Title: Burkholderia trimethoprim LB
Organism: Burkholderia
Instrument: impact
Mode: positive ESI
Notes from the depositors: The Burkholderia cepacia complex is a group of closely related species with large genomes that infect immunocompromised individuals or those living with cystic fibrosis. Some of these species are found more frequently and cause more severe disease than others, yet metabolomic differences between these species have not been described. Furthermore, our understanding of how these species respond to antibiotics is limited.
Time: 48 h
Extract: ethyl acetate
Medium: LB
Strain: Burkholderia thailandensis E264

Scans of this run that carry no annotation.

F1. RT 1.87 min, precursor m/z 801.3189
ProductMz: 261.121,280.096,281.097,283.105,299.071,317.079,335.090,345.075,363.086,410.154,410.655,540.212,540.713,541.199,605.192
Abundance: 41,999,71,186,82,71,55,226,150,271,107,100,77,77,69

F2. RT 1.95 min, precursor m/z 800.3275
ProductMz: 261.123,280.096,281.099,282.093,283.106,345.075,363.085,410.154,410.655,540.212,540.713,541.210,541.715,542.202,605.190,670.267
Abundance: 22,999,52,20,49,193,82,95,30,290,155,102,20,22,73,18

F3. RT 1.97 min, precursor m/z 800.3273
ProductMz: 261.122,280.096,281.099,283.105,345.075,346.079,363.086,410.155,410.656,411.158,540.213,540.714,541.213,541.714,605.194,670.775
Abundance: 25,999,69,60,146,20,83,106,45,15,233,168,90,21,45,18

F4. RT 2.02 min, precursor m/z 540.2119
ProductMz: 261.122,280.097,283.104,284.107,299.068,317.080,335.092,345.077,363.086,410.155,410.655
Abundance: 48,241,999,97,78,53,58,100,62,46,29

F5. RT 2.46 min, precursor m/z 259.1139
ProductMz: 70.064,98.060,107.048,119.048,130.064,136.075,144.102,154.073,259.115
Abundance: 60,77,141,41,48,149,55,52,999

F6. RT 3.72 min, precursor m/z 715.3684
ProductMz: 84.959,249.091,267.099,285.112,295.096,296.099,303.124,313.106,314.110,331.117,332.120,505.232,506.236,523.243,524.245
Abundance: 39,33,43,54,802,138,25,999,142,722,82,679,197,242,55

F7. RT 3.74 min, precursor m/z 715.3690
ProductMz: 84.959,249.091,267.101,285.112,294.142,295.096,296.100,303.125,313.106,314.108,331.117,332.120,505.233,506.236,523.242,524.244
Abundance: 46,42,62,39,23,837,121,29,999,143,631,88,738,190,277,73

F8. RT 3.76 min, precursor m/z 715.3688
ProductMz: 84.960,249.089,267.100,295.096,296.099,303.120,313.107,314.110,331.117,332.121,505.232,506.237,523.242,524.249
Abundance: 55,50,48,871,122,43,999,141,693,103,673,185,267,76

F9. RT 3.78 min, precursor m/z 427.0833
ProductMz: 86.059,104.026,106.023,114.054,115.056,137.023,140.002,142.000,150.055,155.033,170.036,178.086,186.054,204.065,222.031,222.075,240.041,258.051,276.018,278.015,294.028,295.032,296.027,312.039,313.042,314.037,315.039,316.033,383.077,385.073,407.075,408.078,409.074,425.088,427.083
Abundance: 416,152,55,579,35,66,37,34,55,32,33,41,35,32,39,61,49,39,92,140,247,61,260,965,202,999,116,92,51,104,220,37,207,235,380

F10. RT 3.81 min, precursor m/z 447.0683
ProductMz: 375.116,447.069
Abundance: 48,999

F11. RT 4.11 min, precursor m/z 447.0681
ProductMz: 375.116,447.069
Abundance: 51,999

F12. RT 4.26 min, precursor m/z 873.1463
ProductMz: 239.055,290.064,375.116,376.118,389.111,411.092,447.069,448.072,449.066,450.069,451.064
Abundance: 22,22,109,18,15,60,999,157,586,82,55

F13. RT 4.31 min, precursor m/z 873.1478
ProductMz: 203.079,239.054,290.063,375.116,376.119,411.092,447.069,448.074,449.066,450.070,451.065
Abundance: 13,23,32,107,22,54,999,167,576,83,63

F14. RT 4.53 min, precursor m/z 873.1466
ProductMz: 203.079,239.055,290.062,375.116,376.119,389.110,411.092,413.092,447.069,448.072,449.066,450.069,451.065
Abundance: 13,15,30,104,20,13,46,14,999,187,612,79,60

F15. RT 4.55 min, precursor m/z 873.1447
ProductMz: 239.055,290.062,375.115,376.118,389.111,411.092,429.058,447.069,448.072,449.066,450.070,451.064
Abundance: 18,27,111,16,14,35,11,999,181,615,77,62

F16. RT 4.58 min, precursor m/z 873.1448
ProductMz: 239.055,290.063,375.116,376.119,389.111,411.091,413.090,445.060,446.057,447.069,448.072,449.066,450.070,451.064,658.097
Abundance: 15,31,108,18,15,47,14,11,12,999,181,599,85,58,10

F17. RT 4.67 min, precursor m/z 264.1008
ProductMz: 70.065,91.053,120.080,136.061,138.056,154.072,160.052,169.055,182.049,199.063,217.074,245.126,262.097,264.101
Abundance: 69,72,86,80,68,76,71,107,88,136,104,79,225,999

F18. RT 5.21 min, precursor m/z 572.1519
ProductMz: 168.066,199.108,238.104,239.049,253.114,255.111,313.082,362.133,369.096,416.179,442.195,446.156,448.146,462.166,508.155,509.158,510.154,572.153
Abundance: 87,61,118,92,49,50,67,64,95,55,56,66,99,113,999,288,107,471

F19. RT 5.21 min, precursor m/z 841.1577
ProductMz: 203.077,239.056,274.069,359.121,360.123,395.098,396.101,397.095,431.075,432.077,433.072,434.075,435.069
Abundance: 19,17,34,220,29,100,17,34,999,188,580,90,60

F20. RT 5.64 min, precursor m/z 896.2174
ProductMz: 144.102,162.090,162.111,196.078,213.122,228.051,254.083,255.089,263.105,279.083,288.072,309.003,320.045,325.069,347.055,361.074,370.143,386.138,389.064,458.177,468.162,486.174,487.177,514.150,532.160,533.163,534.156,550.170,551.173,552.167,896.219
Abundance: 46,64,109,73,102,28,336,34,55,29,198,45,51,43,34,83,90,62,72,48,83,151,30,36,512,128,70,999,229,121,163

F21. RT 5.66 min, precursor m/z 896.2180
ProductMz: 107.049,144.101,162.091,162.112,196.078,213.123,228.050,254.084,255.088,263.106,286.057,288.072,297.072,309.002,320.044,322.139,325.067,347.058,349.055,361.071,370.144,386.138,389.065,403.135,458.176,468.162,486.173,487.175,514.148,532.160,533.161,534.156,550.170,551.173,552.167,896.222
Abundance: 31,22,80,98,79,124,31,322,51,57,23,163,29,39,32,23,39,43,28,91,74,80,74,21,42,126,125,31,31,567,116,50,999,212,106,141

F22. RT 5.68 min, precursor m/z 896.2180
ProductMz: 107.049,144.101,145.013,162.091,162.112,196.078,213.122,254.084,263.105,288.070,289.073,297.072,309.002,320.043,322.138,325.066,361.069,370.144,386.137,389.065,458.177,468.160,469.168,486.173,487.176,514.148,532.158,533.163,534.158,550.169,551.173,552.167,572.152,896.221
Abundance: 32,41,27,73,86,68,72,287,60,157,27,37,42,41,36,39,107,78,99,50,56,107,34,141,30,29,525,132,66,999,176,95,36,133

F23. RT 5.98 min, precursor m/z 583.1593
ProductMz: 176.127,227.138,254.085,288.072,522.170,523.171,542.113,546.176,547.175,564.185,565.188,583.158
Abundance: 77,95,194,108,999,217,125,118,101,294,131,646

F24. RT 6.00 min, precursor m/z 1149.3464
ProductMz: 522.169,523.174,540.181,586.168,587.171,588.167,589.168,864.749,865.252,865.748,866.246,1149.346
Abundance: 82,21,12,999,262,130,24,18,23,18,13,82

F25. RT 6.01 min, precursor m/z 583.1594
ProductMz: 107.049,162.091,176.128,196.079,254.084,288.072,482.177,522.171,523.176,542.114,546.176,564.187,565.190,566.184,583.159
Abundance: 95,88,142,91,230,170,95,999,186,216,162,349,147,150,924

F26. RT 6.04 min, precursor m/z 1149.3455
ProductMz: 522.170,523.173,524.173,540.180,583.661,586.168,587.171,588.168,589.168,602.135,864.751,865.250,865.750,866.249,1149.349
Abundance: 75,20,11,11,10,999,251,125,20,11,20,22,22,16,88

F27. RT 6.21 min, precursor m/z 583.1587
ProductMz: 107.049,158.116,162.090,176.127,196.079,227.137,254.084,288.071,396.091,400.150,476.153,482.181,500.191,522.171,523.173,542.114,546.175,564.186,565.189,566.185,583.160
Abundance: 84,77,114,84,64,86,202,136,72,63,51,67,62,870,136,211,156,298,118,81,999

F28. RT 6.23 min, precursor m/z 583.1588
ProductMz: 107.048,140.107,145.013,158.118,162.091,176.128,196.079,227.140,254.084,277.120,288.071,289.075,297.073,325.068,336.155,361.072,384.158,396.091,400.154,414.101,428.062,476.157,482.180,500.189,522.170,523.176,540.178,542.113,543.116,546.177,547.180,560.123,564.187,565.187,566.186,583.160
Abundance: 99,55,56,77,167,131,97,116,273,65,163,46,57,43,49,51,96,110,73,57,44,64,73,85,922,200,37,249,63,115,69,57,225,148,80,999

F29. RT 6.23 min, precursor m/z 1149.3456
ProductMz: 522.170,523.173,524.171,540.179,564.185,583.160,586.169,587.172,588.168,589.169,602.135,864.749,865.251,865.752,866.250,866.749,1149.348
Abundance: 90,22,11,11,13,11,999,261,130,22,11,24,24,31,18,12,76

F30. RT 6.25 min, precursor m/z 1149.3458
ProductMz: 522.171,523.173,540.182,564.190,583.160,586.169,587.172,588.167,589.169,602.134,864.749,865.251,865.751,866.251,866.747,1149.349
Abundance: 91,21,11,13,11,999,261,139,20,16,24,28,26,16,12,70

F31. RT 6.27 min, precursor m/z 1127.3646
ProductMz: 158.117,162.091,176.128,196.079,227.139,254.085,255.089,277.123,288.073,289.076,309.004,320.046,325.069,361.072,384.160,389.067,390.071,400.155,417.153,472.196,482.180,483.183,498.211,500.191,501.194,528.169,529.171,546.180,547.182,548.177,560.156,561.158,562.152,564.189,565.192,566.187
Abundance: 34,38,145,52,72,329,46,80,270,35,53,48,33,140,113,248,42,101,37,84,213,47,29,276,64,115,30,960,337,159,61,33,28,999,280,138

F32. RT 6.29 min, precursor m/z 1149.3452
ProductMz: 522.169,523.174,540.181,564.186,583.158,583.661,586.168,587.171,588.166,589.170,602.134,864.749,865.249,865.748,866.250,866.749,1149.347
Abundance: 79,19,14,14,16,10,999,263,142,23,13,23,29,31,18,10,67

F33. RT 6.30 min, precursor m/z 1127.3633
ProductMz: 158.116,162.090,176.127,196.078,227.139,254.083,255.088,277.122,286.056,288.072,289.074,309.002,320.045,325.066,361.070,384.159,389.065,390.070,391.060,400.154,417.150,472.194,482.178,483.181,500.188,501.190,528.165,546.175,547.179,548.174,560.151,564.186,565.189,566.184,567.188
Abundance: 11,11,67,23,23,136,18,24,16,109,13,20,22,10,56,34,83,14,11,27,13,23,45,15,68,13,24,471,123,59,14,999,244,128,22

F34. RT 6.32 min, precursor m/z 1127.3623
ProductMz: 158.117,162.089,176.127,196.079,227.139,254.084,255.087,277.121,288.072,289.074,309.004,320.042,361.070,384.157,389.066,400.152,472.194,482.177,500.190,501.190,528.163,546.175,547.179,548.174,560.150,564.186,565.188,566.185,567.184
Abundance: 12,15,70,27,25,137,17,33,123,17,18,18,43,36,90,20,23,44,67,16,23,459,105,72,20,999,248,125,21

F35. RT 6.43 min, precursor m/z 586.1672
ProductMz: 252.119,360.191,376.148,383.114,462.167,476.184,522.170,523.174,524.168,586.168
Abundance: 37,38,34,42,41,44,426,115,46,999

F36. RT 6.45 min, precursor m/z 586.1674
ProductMz: 239.047,252.120,327.100,360.191,376.146,476.183,522.170,523.174,524.169,586.168
Abundance: 29,46,44,53,43,41,462,141,50,999

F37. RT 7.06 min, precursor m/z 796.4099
ProductMz: 86.060,114.054,251.136,258.993,276.020,305.087,323.100,389.067,411.050,420.152,438.163,439.164,505.242,533.237,534.240,551.247,552.251,553.255
Abundance: 19,32,116,28,20,24,31,58,29,62,89,16,25,145,56,999,300,46

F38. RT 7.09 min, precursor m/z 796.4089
ProductMz: 86.059,114.054,251.137,252.140,255.112,258.992,276.018,305.089,323.100,363.946,389.066,411.049,413.047,420.153,421.157,438.164,439.167,505.241,506.246,533.238,534.241,535.242,551.249,551.559,552.252,553.254
Abundance: 47,76,165,17,14,37,36,53,58,17,28,66,10,149,29,236,51,55,14,444,132,15,999,10,361,52

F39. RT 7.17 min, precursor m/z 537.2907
ProductMz: 122.059,134.081,152.091,167.141,235.081,277.111,283.130,326.134,352.114,357.142,369.141,537.291
Abundance: 53,85,107,38,52,52,87,64,76,41,81,999

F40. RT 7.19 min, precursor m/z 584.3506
ProductMz: 183.148,231.123,268.151,339.188,340.191,341.193
Abundance: 20,40,121,999,165,21
